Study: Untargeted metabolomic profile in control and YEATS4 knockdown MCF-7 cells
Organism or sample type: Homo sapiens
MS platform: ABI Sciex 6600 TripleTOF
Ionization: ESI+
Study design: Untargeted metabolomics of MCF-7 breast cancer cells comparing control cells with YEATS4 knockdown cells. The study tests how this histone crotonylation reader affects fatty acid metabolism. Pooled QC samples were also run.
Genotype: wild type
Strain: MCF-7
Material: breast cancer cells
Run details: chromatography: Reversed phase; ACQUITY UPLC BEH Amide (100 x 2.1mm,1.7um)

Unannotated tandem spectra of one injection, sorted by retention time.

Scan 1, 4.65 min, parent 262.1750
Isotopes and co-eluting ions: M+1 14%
(43.018, 1), (55.054, 5), (57.034, 2), (60.082, 6), (73.066, 2), (83.050, 3), (85.030, 100), (98.979, 1), (101.062, 4), (103.042, 12), (136.085, 1), (144.107, 3), (159.072, 2), (262.174, 3)

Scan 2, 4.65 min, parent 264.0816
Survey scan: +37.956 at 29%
(57.035, 9), (60.078, 9), (61.005, 9), (67.985, 19), (71.011, 9), (73.067, 19), (75.058, 9), (83.000, 28), (85.030, 100), (87.035, 28), (98.969, 9), (102.973, 28), (111.010, 19), (163.974, 19), (200.136, 28), (203.064, 28), (218.035, 19), (247.058, 19)

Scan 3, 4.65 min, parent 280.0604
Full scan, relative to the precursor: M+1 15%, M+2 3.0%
(56.967, 29), (58.076, 8), (81.999, 12), (98.976, 100), (132.995, 34), (147.017, 19), (147.986, 86), (149.026, 15), (150.031, 19), (151.007, 12), (163.016, 15), (172.012, 19), (174.029, 23), (176.048, 15), (192.039, 31), (202.022, 31), (206.020, 50), (220.036, 57)

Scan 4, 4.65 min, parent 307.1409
(91.060, 6), (110.075, 8), (112.088, 14), (119.050, 14), (123.045, 30), (136.080, 100), (147.047, 21), (150.059, 11), (150.948, 8), (151.064, 15), (152.071, 11), (156.080, 6), (157.087, 6), (165.058, 83), (182.088, 15), (243.131, 8), (246.123, 10), (272.098, 13)

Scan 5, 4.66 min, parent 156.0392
(40.956, 4), (55.057, 7), (56.049, 22), (56.967, 4), (64.030, 4), (66.036, 7), (68.056, 4), (69.046, 7), (70.065, 7), (72.939, 7), (81.046, 14), (82.053, 18), (83.059, 70), (84.047, 32), (91.056, 7), (93.047, 44), (95.059, 11), (110.075, 100)

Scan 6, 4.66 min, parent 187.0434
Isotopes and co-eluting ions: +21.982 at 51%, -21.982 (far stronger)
(45.034, 1), (57.035, 4), (94.992, 40), (113.003, 100)

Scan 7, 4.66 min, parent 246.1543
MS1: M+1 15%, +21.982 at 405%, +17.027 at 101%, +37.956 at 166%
(40.952, 2), (44.050, 2), (56.966, 7), (71.050, 2), (72.087, 2), (74.079, 2), (85.030, 12), (86.099, 100), (87.056, 12), (94.990, 22), (98.101, 5), (113.003, 75), (115.054, 5), (132.106, 13), (143.120, 19), (154.051, 5), (163.976, 25), (189.132, 5)

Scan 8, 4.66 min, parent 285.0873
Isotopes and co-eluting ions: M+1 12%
(56.966, 12), (72.958, 4), (83.981, 3), (96.015, 3), (96.999, 3), (118.924, 3), (121.995, 42), (126.024, 7), (138.028, 3), (140.007, 100), (150.952, 8), (156.036, 23), (168.001, 82), (174.051, 3), (186.014, 3), (197.993, 3), (239.077, 24), (257.094, 4)

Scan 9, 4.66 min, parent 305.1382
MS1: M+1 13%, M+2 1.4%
(83.063, 14), (95.062, 15), (110.075, 58), (112.090, 60), (124.080, 30), (150.060, 100), (156.081, 21), (199.092, 21), (200.087, 13), (214.106, 29), (226.106, 35), (232.116, 32), (242.100, 11), (243.131, 30), (244.116, 29), (261.139, 12), (270.099, 52), (288.107, 12)

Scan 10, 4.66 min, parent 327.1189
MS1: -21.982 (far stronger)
(95.060, 22), (98.987, 36), (110.076, 45), (112.092, 43), (140.003, 42), (150.058, 100), (167.999, 65), (199.094, 30), (214.108, 34), (226.104, 50), (232.120, 45), (240.082, 35), (243.133, 76), (244.120, 30), (261.141, 24), (270.101, 73), (286.083, 23), (305.136, 31)

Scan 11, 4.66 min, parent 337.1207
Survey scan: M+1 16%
(56.965, 5), (72.082, 5), (84.046, 11), (130.053, 17), (131.060, 5), (133.007, 5), (134.040, 5), (147.018, 5), (147.988, 36), (154.088, 8), (156.036, 11), (168.005, 8), (174.031, 8), (176.044, 13), (192.038, 8), (206.020, 8), (220.034, 100), (238.041, 8)

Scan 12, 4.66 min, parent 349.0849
(56.966, 4), (121.994, 3), (132.998, 5), (140.007, 4), (147.017, 4), (147.988, 22), (163.013, 3), (168.001, 13), (172.012, 2), (174.023, 4), (176.046, 4), (192.046, 4), (202.029, 12), (206.016, 7), (220.034, 100), (238.048, 6), (304.066, 3), (349.084, 5)

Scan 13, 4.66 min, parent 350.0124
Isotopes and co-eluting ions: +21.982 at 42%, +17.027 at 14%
(72.082, 18), (84.046, 18), (130.055, 35), (132.999, 18), (140.008, 18), (147.993, 35), (148.993, 26), (150.952, 55), (163.974, 35), (168.008, 26), (168.997, 18), (172.010, 18), (184.072, 18), (206.983, 26), (220.034, 100), (221.038, 61), (224.994, 35), (275.965, 26)

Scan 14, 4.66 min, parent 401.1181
(70.067, 57), (86.101, 19), (120.072, 9), (130.055, 9), (141.105, 66), (147.986, 9), (157.142, 12), (169.103, 100), (185.130, 12), (215.146, 12), (219.112, 9), (220.034, 35), (233.162, 12), (238.050, 9), (281.073, 9), (282.193, 9), (284.099, 9), (288.212, 9)

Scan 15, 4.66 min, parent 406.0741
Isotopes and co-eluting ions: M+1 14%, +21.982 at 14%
(118.924, 9), (141.103, 7), (150.952, 75), (165.058, 5), (169.099, 7), (192.965, 25), (206.979, 39), (220.034, 5), (224.994, 100), (243.006, 13), (287.013, 21), (314.022, 7), (315.012, 7), (318.020, 9), (332.035, 41), (374.034, 9), (388.062, 7), (406.074, 15)

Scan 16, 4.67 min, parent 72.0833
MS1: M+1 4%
(41.029, 2), (42.036, 100), (44.051, 2), (53.041, 3), (55.055, 14), (56.052, 51), (57.059, 71), (72.083, 4)

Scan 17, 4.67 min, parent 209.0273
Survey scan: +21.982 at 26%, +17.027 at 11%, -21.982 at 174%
(42.035, 20), (55.055, 20), (56.051, 39), (57.059, 100), (57.942, 10), (72.082, 10), (94.068, 20), (118.068, 10), (121.004, 8), (121.992, 67), (123.041, 8), (124.076, 8), (127.968, 8), (132.027, 10), (137.113, 10), (140.015, 10), (146.067, 10), (168.003, 10)

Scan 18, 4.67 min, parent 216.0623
(54.986, 5), (55.983, 4), (56.968, 9), (67.983, 2), (69.027, 2), (71.069, 4), (71.954, 2), (72.081, 4), (72.963, 2), (94.893, 2), (98.976, 100), (110.030, 5), (116.989, 2), (121.989, 2), (126.027, 4), (126.964, 2), (138.030, 2), (156.039, 5)

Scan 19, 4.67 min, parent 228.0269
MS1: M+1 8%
(45.033, 4), (54.986, 3), (56.965, 11), (71.953, 3), (83.063, 7), (93.046, 12), (95.064, 7), (96.016, 3), (98.976, 61), (100.009, 3), (110.073, 100), (111.057, 3), (121.994, 61), (140.007, 15), (156.081, 8), (158.013, 3), (167.997, 3), (182.105, 3)

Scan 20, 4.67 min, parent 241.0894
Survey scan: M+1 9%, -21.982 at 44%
(54.987, 2), (71.954, 4), (72.082, 2), (83.000, 3), (98.976, 100), (101.012, 2), (110.070, 2), (111.007, 3), (113.024, 3), (123.056, 13), (140.005, 3), (151.053, 9), (152.034, 4), (154.076, 4), (169.065, 2), (196.063, 3), (200.092, 2), (241.086, 4)

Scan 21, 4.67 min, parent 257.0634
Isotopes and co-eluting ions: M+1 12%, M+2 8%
(54.987, 3), (56.965, 9), (72.080, 4), (72.962, 3), (84.960, 3), (86.096, 16), (98.978, 100), (110.032, 3), (116.003, 3), (116.987, 3), (126.033, 4), (132.103, 3), (139.009, 4), (156.041, 17), (174.051, 3), (214.956, 3), (216.062, 4), (239.098, 3)

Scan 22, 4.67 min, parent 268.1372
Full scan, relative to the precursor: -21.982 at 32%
(56.955, 11), (59.050, 22), (82.984, 11), (97.001, 11), (98.979, 22), (109.079, 11), (119.036, 11), (121.995, 22), (124.009, 100), (136.072, 56), (137.989, 11), (140.979, 11), (142.018, 11), (149.986, 11), (152.946, 11), (155.047, 81), (156.043, 11), (191.867, 11)

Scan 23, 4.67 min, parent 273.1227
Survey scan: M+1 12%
(56.965, 21), (58.044, 7), (67.983, 7), (71.069, 14), (72.083, 7), (72.966, 7), (74.033, 7), (81.955, 7), (93.995, 7), (102.970, 14), (105.046, 7), (112.009, 21), (121.994, 14), (126.030, 21), (139.009, 14), (156.037, 100), (167.046, 14), (171.995, 21)

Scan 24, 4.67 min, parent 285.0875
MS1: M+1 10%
(56.965, 12), (67.981, 3), (72.077, 3), (72.959, 6), (96.015, 6), (97.001, 3), (112.004, 3), (121.994, 42), (126.025, 10), (138.033, 4), (140.005, 97), (150.950, 7), (156.036, 33), (158.017, 4), (168.001, 100), (186.010, 4), (239.081, 18), (257.087, 8)

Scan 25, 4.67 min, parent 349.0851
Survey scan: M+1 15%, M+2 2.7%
(56.964, 4), (121.995, 14), (133.004, 4), (140.007, 11), (147.086, 6), (147.989, 21), (156.043, 4), (163.007, 4), (168.001, 13), (172.014, 5), (174.033, 5), (176.042, 8), (192.038, 5), (202.021, 9), (206.018, 9), (220.034, 100), (304.059, 5), (349.081, 13)

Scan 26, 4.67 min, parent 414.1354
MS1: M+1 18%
(72.078, 2), (118.095, 2), (121.995, 2), (140.008, 5), (150.952, 3), (156.043, 2), (167.999, 27), (192.965, 2), (206.977, 4), (220.038, 7), (224.998, 3), (239.081, 12), (240.051, 2), (251.042, 3), (257.090, 8), (285.083, 100), (297.057, 5), (303.096, 9)

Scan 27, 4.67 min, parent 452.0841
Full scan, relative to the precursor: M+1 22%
(42.036, 14), (146.833, 14), (168.005, 28), (184.051, 14), (200.039, 14), (201.818, 14), (202.119, 14), (224.986, 14), (239.079, 14), (285.081, 70), (286.028, 28), (303.099, 28), (322.131, 28), (323.037, 100), (335.000, 90), (341.046, 28), (353.012, 56), (434.059, 28)

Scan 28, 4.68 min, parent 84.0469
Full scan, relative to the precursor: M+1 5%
(41.043, 18), (41.916, 16), (42.037, 100), (43.020, 37), (43.929, 16), (44.923, 16), (52.947, 16), (54.033, 16), (55.058, 16), (56.051, 55), (56.969, 18), (60.026, 16), (61.042, 16), (63.911, 16), (68.020, 18), (69.060, 16), (69.988, 16), (84.048, 37)

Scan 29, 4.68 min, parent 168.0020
(40.994, 15), (41.990, 13), (56.052, 15), (56.966, 44), (70.011, 15), (80.051, 15), (84.046, 100), (84.999, 15), (86.004, 15), (89.063, 15), (94.070, 15), (95.069, 15), (103.057, 44), (105.067, 44), (110.066, 15), (120.089, 29), (122.090, 59), (130.047, 15)

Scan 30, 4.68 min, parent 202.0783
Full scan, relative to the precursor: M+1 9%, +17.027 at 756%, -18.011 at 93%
(41.007, 7), (55.052, 7), (56.963, 7), (59.051, 7), (64.070, 7), (71.063, 7), (72.086, 7), (82.072, 7), (84.047, 73), (91.057, 15), (98.063, 7), (98.982, 7), (100.973, 22), (102.971, 15), (110.063, 7), (118.066, 46), (119.075, 65), (156.046, 100)

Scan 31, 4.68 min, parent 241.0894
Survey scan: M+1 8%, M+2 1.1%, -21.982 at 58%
(54.988, 1), (83.000, 1), (84.046, 15), (98.978, 100), (116.988, 1), (123.056, 5), (130.053, 5), (151.054, 2), (152.036, 2), (154.077, 2), (184.062, 1), (196.066, 3), (241.087, 2)

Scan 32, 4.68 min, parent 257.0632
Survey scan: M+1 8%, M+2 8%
(54.990, 2), (56.967, 4), (71.954, 3), (72.084, 4), (84.964, 2), (86.100, 4), (98.978, 100), (116.988, 2), (126.028, 4), (138.028, 3), (139.014, 3), (141.011, 2), (154.939, 2), (156.036, 14), (170.044, 2), (216.062, 3), (241.095, 2)

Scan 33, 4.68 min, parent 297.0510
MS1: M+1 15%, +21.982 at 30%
(56.964, 16), (72.082, 33), (86.101, 16), (98.980, 49), (110.035, 16), (121.991, 65), (133.037, 33), (140.008, 100), (149.031, 33), (150.062, 16), (156.046, 16), (157.041, 16), (168.003, 91), (169.972, 16), (172.948, 16), (177.991, 16), (186.014, 33), (205.043, 33)

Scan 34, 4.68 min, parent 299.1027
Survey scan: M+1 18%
(42.036, 26), (45.036, 26), (55.957, 13), (56.969, 13), (98.979, 26), (118.089, 26), (121.994, 26), (136.079, 26), (140.007, 53), (152.059, 26), (156.039, 26), (157.040, 26), (162.151, 26), (167.059, 26), (168.003, 53), (186.016, 26), (191.070, 100), (253.092, 26)

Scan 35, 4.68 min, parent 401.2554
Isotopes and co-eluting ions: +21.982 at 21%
(70.068, 91), (84.047, 4), (86.100, 19), (120.069, 5), (130.055, 4), (136.077, 5), (141.105, 65), (157.142, 7), (169.101, 100), (185.132, 13), (203.088, 4), (215.144, 7), (220.040, 9), (224.040, 4), (233.155, 26), (254.189, 4), (282.186, 15), (286.185, 7)

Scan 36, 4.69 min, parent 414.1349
(70.066, 12), (86.101, 6), (131.951, 6), (135.115, 6), (140.010, 12), (141.103, 18), (143.976, 6), (157.137, 6), (167.999, 23), (169.101, 23), (239.079, 12), (257.094, 18), (263.075, 12), (285.083, 100), (288.998, 12), (303.102, 18), (329.089, 12), (389.764, 12)

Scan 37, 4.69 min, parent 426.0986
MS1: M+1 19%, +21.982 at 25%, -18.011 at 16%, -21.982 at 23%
(60.957, 25), (98.093, 25), (116.044, 25), (118.085, 25), (141.035, 25), (168.003, 75), (182.092, 25), (251.039, 50), (263.028, 50), (279.039, 75), (297.054, 75), (309.044, 50), (323.039, 100), (324.068, 50), (325.061, 50), (341.043, 50), (396.094, 75), (426.102, 50)

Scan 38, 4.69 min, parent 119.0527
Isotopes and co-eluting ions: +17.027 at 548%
(40.028, 2), (42.034, 2), (43.038, 3), (44.049, 1), (54.046, 1), (55.055, 29), (56.059, 100), (57.060, 16), (58.061, 12), (59.056, 1), (60.057, 3), (63.027, 1), (65.041, 5), (72.082, 18), (73.085, 70), (75.029, 1), (81.937, 1), (91.057, 9)

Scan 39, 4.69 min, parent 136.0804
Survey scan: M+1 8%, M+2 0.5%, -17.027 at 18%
(42.037, 1), (43.006, 1), (44.982, 1), (55.019, 2), (65.039, 20), (67.030, 3), (68.980, 2), (77.042, 3), (79.056, 5), (91.057, 100), (92.024, 5), (94.042, 3), (106.070, 2), (107.051, 23), (109.017, 2), (117.062, 5), (118.071, 2), (119.039, 14)

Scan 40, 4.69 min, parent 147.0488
(41.041, 5), (43.034, 5), (55.054, 5), (56.049, 14), (58.065, 5), (64.928, 14), (65.038, 48), (67.061, 5), (69.038, 5), (77.043, 14), (79.059, 9), (84.080, 75), (86.064, 9), (91.057, 100), (103.057, 9), (109.052, 9), (119.053, 37), (133.964, 14)

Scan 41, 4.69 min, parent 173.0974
(41.005, 7), (41.978, 7), (44.054, 16), (47.929, 7), (48.912, 7), (51.923, 7), (54.012, 7), (55.041, 7), (69.069, 8), (70.071, 8), (71.062, 8), (84.080, 16), (86.099, 100), (91.057, 8), (92.044, 8), (112.919, 8), (119.053, 8), (128.126, 8)

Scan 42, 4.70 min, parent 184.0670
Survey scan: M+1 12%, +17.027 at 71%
(56.050, 6), (71.077, 6), (77.039, 6), (82.069, 11), (82.999, 100), (86.101, 8), (91.056, 37), (92.059, 11), (93.064, 11), (95.053, 8), (97.056, 8), (98.985, 16), (101.011, 25), (111.006, 49), (121.058, 21), (125.050, 17), (136.084, 8), (138.086, 8)

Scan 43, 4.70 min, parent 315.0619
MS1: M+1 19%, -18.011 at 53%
(51.051, 25), (56.969, 50), (83.000, 75), (96.026, 25), (98.980, 25), (111.010, 50), (121.994, 50), (124.009, 50), (138.079, 50), (140.003, 50), (156.037, 100), (157.045, 50), (168.001, 75), (174.057, 50), (256.117, 50), (256.979, 75), (257.106, 50), (274.138, 50)

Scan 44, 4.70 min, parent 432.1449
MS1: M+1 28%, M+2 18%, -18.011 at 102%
(59.086, 14), (81.994, 14), (106.939, 28), (128.951, 14), (133.067, 14), (138.983, 28), (155.999, 14), (186.075, 14), (187.811, 14), (192.027, 14), (214.946, 14), (219.031, 14), (241.100, 28), (263.064, 70), (271.123, 28), (273.085, 100), (285.050, 28), (314.030, 28)

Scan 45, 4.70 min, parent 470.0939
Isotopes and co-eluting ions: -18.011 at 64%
(87.955, 18), (94.050, 18), (136.154, 37), (169.072, 18), (192.064, 18), (233.074, 18), (254.135, 18), (263.078, 37), (275.762, 18), (278.755, 18), (279.020, 18), (281.846, 37), (323.001, 37), (339.037, 37), (341.056, 55), (353.004, 100), (440.091, 37), (452.079, 55)

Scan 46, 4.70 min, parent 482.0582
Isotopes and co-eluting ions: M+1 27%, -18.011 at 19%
(54.910, 33), (57.016, 33), (63.095, 33), (89.061, 67), (169.083, 33), (170.060, 33), (175.169, 33), (177.103, 33), (187.131, 33), (196.012, 33), (238.189, 33), (249.039, 33), (253.112, 33), (273.043, 100), (322.991, 67), (333.071, 67), (335.013, 67), (366.153, 67)

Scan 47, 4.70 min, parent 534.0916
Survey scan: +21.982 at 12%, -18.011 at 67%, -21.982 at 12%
(85.007, 33), (89.065, 33), (103.081, 67), (132.095, 33), (181.140, 33), (182.876, 33), (184.081, 33), (192.029, 33), (201.142, 33), (227.768, 33), (248.811, 33), (292.859, 33), (352.999, 67), (375.032, 67), (387.183, 67), (405.049, 100), (476.165, 67), (534.086, 100)

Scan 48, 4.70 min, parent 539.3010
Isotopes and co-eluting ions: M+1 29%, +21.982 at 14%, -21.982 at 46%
(144.124, 2), (173.949, 2), (203.114, 2), (219.982, 2), (282.066, 2), (283.049, 5), (284.047, 2), (312.165, 2), (331.948, 2), (339.068, 2), (343.029, 2), (353.113, 2), (369.184, 2), (371.156, 2), (380.029, 2), (396.197, 5), (440.226, 34), (539.295, 100)

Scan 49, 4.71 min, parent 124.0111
(41.909, 2), (42.035, 100), (43.038, 2), (43.904, 2), (49.932, 2), (51.027, 2), (54.035, 2), (77.042, 4), (78.030, 2), (80.051, 2), (81.057, 2), (82.999, 24), (84.032, 2), (97.051, 2), (101.011, 2), (105.856, 2), (111.010, 4), (122.140, 2)

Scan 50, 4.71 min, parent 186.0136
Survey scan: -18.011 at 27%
(60.035, 33), (72.031, 33), (75.945, 67), (78.043, 33), (82.981, 33), (83.998, 33), (84.998, 100), (90.888, 33), (93.066, 33), (98.131, 33), (100.056, 33), (102.968, 67), (103.140, 33), (103.982, 33), (111.007, 33), (112.013, 33), (113.005, 67), (173.000, 33)

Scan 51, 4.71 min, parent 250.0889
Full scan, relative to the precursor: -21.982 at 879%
(52.904, 33), (56.965, 33), (63.039, 33), (72.086, 33), (82.982, 33), (84.077, 33), (98.982, 67), (108.081, 33), (113.003, 33), (121.991, 100), (124.012, 33), (126.093, 33), (128.005, 33), (132.056, 33), (135.154, 33), (168.110, 67), (186.118, 67), (214.117, 67)

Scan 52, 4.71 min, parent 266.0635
(60.075, 50), (72.081, 100), (73.088, 50), (84.078, 50), (98.064, 100), (100.983, 50), (113.003, 50), (114.008, 50), (119.030, 50), (122.075, 50), (126.033, 50), (134.042, 50), (145.959, 50), (147.059, 50), (150.950, 50), (159.970, 50), (178.053, 50), (182.081, 50)

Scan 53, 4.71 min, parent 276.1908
(41.037, 2), (57.036, 4), (60.081, 14), (69.073, 39), (72.087, 4), (73.069, 4), (84.082, 4), (85.028, 100), (86.098, 7), (97.067, 12), (98.978, 34), (115.077, 23), (123.061, 4), (142.162, 4), (143.125, 4), (144.102, 4), (156.041, 9), (216.064, 7)

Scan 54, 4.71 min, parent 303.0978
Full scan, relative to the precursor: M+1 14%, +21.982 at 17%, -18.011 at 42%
(50.010, 9), (56.967, 9), (57.070, 9), (69.072, 9), (72.082, 17), (74.057, 9), (78.043, 9), (85.032, 17), (108.013, 17), (110.076, 17), (112.010, 43), (124.011, 81), (126.025, 17), (142.011, 17), (156.002, 100), (174.046, 17), (241.095, 26), (255.084, 17)

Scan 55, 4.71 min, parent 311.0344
(68.893, 4), (82.049, 4), (83.050, 4), (88.046, 9), (90.859, 4), (98.067, 4), (101.093, 4), (122.073, 45), (142.055, 9), (156.001, 9), (163.978, 13), (170.064, 13), (171.068, 17), (172.066, 100), (180.067, 9), (189.080, 9), (190.079, 54), (275.235, 9)

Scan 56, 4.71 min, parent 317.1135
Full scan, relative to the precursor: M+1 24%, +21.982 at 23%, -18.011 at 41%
(72.082, 20), (81.088, 10), (86.098, 10), (98.978, 50), (112.013, 20), (116.074, 20), (119.090, 20), (124.012, 30), (147.088, 30), (155.999, 100), (170.064, 20), (172.060, 20), (190.077, 20), (200.087, 20), (216.060, 30), (239.133, 30), (256.980, 20), (257.155, 20)

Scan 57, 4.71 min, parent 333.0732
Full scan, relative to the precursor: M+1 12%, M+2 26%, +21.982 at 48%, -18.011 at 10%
(74.956, 15), (83.962, 15), (96.995, 15), (98.978, 60), (106.999, 15), (108.054, 30), (112.012, 30), (112.994, 15), (124.012, 60), (128.005, 15), (136.079, 15), (142.021, 15), (147.018, 15), (155.999, 100), (174.057, 30), (216.062, 74), (273.045, 45), (284.991, 30)

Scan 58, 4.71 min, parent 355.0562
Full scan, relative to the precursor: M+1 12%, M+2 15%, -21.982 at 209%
(56.968, 20), (58.067, 20), (63.925, 20), (86.060, 20), (98.948, 20), (124.009, 20), (130.071, 20), (144.035, 20), (151.100, 20), (156.039, 40), (163.969, 40), (177.987, 60), (207.994, 40), (214.963, 100), (238.046, 40), (256.045, 40), (295.035, 80), (314.030, 100)

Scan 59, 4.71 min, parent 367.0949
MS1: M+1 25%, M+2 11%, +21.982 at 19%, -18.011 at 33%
(55.017, 7), (59.982, 7), (96.040, 7), (112.004, 30), (120.078, 7), (123.122, 7), (124.017, 7), (147.986, 15), (156.002, 100), (176.143, 37), (214.967, 15), (217.028, 15), (220.032, 74), (238.046, 15), (244.167, 30), (265.972, 15), (293.093, 15), (337.089, 15)

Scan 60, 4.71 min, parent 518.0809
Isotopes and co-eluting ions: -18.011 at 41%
(156.002, 100), (172.180, 50), (174.046, 50), (179.191, 50), (206.022, 50), (220.034, 100), (226.056, 50), (231.149, 50), (242.153, 50), (244.053, 50), (244.162, 50), (269.947, 50), (278.886, 50), (283.136, 50), (337.079, 100), (399.662, 100), (401.125, 100), (458.048, 100)
